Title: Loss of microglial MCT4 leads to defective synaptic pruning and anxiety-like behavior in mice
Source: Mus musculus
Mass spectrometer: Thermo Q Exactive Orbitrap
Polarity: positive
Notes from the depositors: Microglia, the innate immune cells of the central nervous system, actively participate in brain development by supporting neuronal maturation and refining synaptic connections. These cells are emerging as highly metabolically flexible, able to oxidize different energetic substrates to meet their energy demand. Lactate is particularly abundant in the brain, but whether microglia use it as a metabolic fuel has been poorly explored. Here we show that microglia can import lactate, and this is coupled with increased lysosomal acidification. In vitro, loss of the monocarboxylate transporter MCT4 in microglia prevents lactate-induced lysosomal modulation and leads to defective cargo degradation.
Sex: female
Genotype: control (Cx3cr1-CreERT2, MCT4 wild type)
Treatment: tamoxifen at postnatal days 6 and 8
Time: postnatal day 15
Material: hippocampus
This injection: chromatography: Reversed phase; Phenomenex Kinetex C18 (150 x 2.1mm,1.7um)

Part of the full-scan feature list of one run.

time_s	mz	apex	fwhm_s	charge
227	407.825	3.0e5	2	-
227	290.887	2.9e5	2	-
227	164.991	2.9e5	3	-
227	211.010	2.8e5	2	-
227	316.936	2.7e5	3	-
227	223.015	2.6e5	2	-
227	456.878	2.5e5	2	-
227	230.005	2.4e5	2	-
227	370.296	2.3e5	3	-
227	758.570	1.9e5	4	-
227	166.989	1.6e5	2	-
227	167.986	1.5e5	2	-
228	112.518	5.7e5	3	-
228	230.890	3.8e5	3	-
228	127.967	3.7e5	5	-
228	95.973	2.7e5	5	-
228	106.029	2.5e5	4	-
228	134.032	2.1e5	5	-
228	135.992	7.7e5	3	-
228	480.721	6.0e5	3	-
228	310.947	5.5e5	3	-
228	400.845	5.4e5	3	-
228	423.740	3.0e5	3	-
228	126.956	2.9e5	4	-
228	145.981	2.4e5	4	-
228	126.005	1.9e5	5	-
228	82.537	1.7e5	2	-
228	503.712	1.5e5	2	-
228	72.937	7.2e5	2	-
228	129.959	6.8e5	3	-
228	296.146	5.7e5	3	2
228	95.044	5.1e5	6	-
228	394.242	4.5e5	3	-
228	123.545	4.2e5	3	-
228	142.984	3.2e5	3	-
228	269.921	3.0e5	3	-
228	392.258	2.9e5	5	-
228	420.763	2.9e5	4	-
228	401.246	2.6e5	3	-
228	225.454	2.5e5	3	-
228	206.014	2.5e5	2	-
228	459.876	2.5e5	2	-
228	197.001	2.4e5	3	-
228	478.329	2.4e5	3	-
228	255.944	2.3e5	2	-
228	100.932	2.1e5	3	-
228	142.959	2.0e5	3	-
228	398.762	1.8e5	3	-
228	734.569	1.8e5	6	-
228	172.976	1.6e5	3	-
228	125.972	1.4e5	3	-
229	151.036	7.1e5	4	-
229	90.005	6.5e5	3	-
229	178.027	5.9e5	3	-
229	406.747	5.9e5	3	2
229	115.016	5.7e5	3	-
229	310.162	4.6e5	3	2
229	224.988	3.3e5	3	-
229	73.532	3.2e5	5	-
229	174.002	3.2e5	3	-
229	732.554	3.1e5	4	1
229	165.991	3.0e5	3	-
229	242.022	3.0e5	3	-
229	69.994	3.0e5	5	-
229	411.740	3.0e5	2	-
229	296.971	3.0e5	3	-
229	89.002	2.8e5	4	-
229	288.641	2.5e5	4	-
229	142.991	2.4e5	3	-
229	82.019	2.1e5	5	-
229	112.516	1.8e5	7	-
229	103.032	7.6e5	7	-
229	175.492	7.5e5	3	-
229	165.983	6.7e5	13	-
229	431.756	6.5e5	3	-
229	102.030	6.5e5	2	-
229	169.006	6.2e5	3	-
229	115.964	6.0e5	5	-
229	171.006	5.9e5	6	-
229	175.501	5.8e5	3	-
229	491.713	5.8e5	3	-
229	99.012	5.7e5	5	-
229	103.037	5.5e5	4	-
229	100.011	5.3e5	8	-
229	200.013	5.3e5	3	-
229	94.546	5.3e5	4	-
229	133.993	4.6e5	5	-
229	119.523	4.5e5	9	-
229	313.929	4.5e5	4	-
229	161.495	4.3e5	3	-
229	67.996	4.2e5	3	-
229	83.517	4.2e5	4	-
229	168.999	4.1e5	7	-
229	189.489	4.1e5	4	-
229	162.472	4.0e5	3	-
229	190.979	4.0e5	8	-
229	134.530	3.9e5	3	-
229	341.924	3.8e5	3	-
229	481.222	3.7e5	2	-
229	385.754	3.7e5	3	-
